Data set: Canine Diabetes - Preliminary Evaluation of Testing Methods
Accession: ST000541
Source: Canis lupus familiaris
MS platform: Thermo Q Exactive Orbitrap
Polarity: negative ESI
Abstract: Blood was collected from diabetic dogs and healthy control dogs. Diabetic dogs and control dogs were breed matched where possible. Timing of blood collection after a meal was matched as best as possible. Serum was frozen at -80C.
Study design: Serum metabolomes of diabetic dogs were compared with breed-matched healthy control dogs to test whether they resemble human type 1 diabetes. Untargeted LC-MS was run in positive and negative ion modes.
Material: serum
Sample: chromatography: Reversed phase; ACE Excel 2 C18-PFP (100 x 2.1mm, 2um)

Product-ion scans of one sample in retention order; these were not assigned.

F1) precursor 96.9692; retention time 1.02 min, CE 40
strong (>30%): 78.958 79.957

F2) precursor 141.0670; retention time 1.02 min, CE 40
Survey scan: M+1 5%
strong (>30%): 141.067
medium (5-30%): 75.280 91.255 60.649 113.025

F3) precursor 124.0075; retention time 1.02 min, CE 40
strong (>30%): 124.008 79.957
medium (5-30%): 122.270 68.802 52.525 72.282

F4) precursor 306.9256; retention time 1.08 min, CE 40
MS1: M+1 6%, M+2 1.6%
strong (>30%): 144.946
medium (5-30%): 90.971 216.930

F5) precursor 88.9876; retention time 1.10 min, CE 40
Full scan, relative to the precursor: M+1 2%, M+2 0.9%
strong (>30%): 60.992 88.988

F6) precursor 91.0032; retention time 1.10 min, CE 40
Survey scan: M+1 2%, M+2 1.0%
strong (>30%): 62.997 61.996 60.993
medium (5-30%): 72.993

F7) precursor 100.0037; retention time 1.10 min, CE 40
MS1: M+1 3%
strong (>30%): 72.993
medium (5-30%): 100.004

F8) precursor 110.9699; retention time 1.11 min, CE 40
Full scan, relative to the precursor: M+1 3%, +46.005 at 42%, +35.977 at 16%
strong (>30%): 110.970 74.044 71.898 57.035

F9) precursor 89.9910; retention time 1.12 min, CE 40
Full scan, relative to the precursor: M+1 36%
strong (>30%): 60.992
medium (5-30%): 89.991
weak (<5%): 61.996

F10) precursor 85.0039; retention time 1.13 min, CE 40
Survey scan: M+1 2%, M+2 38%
strong (>30%): 85.004
medium (5-30%): 57.993

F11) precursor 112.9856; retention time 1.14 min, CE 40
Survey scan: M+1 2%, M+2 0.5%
strong (>30%): 68.995
weak (<5%): 112.986

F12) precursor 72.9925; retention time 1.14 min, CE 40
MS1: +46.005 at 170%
strong (>30%): 72.993
weak (<5%): 53.827 56.759 51.926 63.049
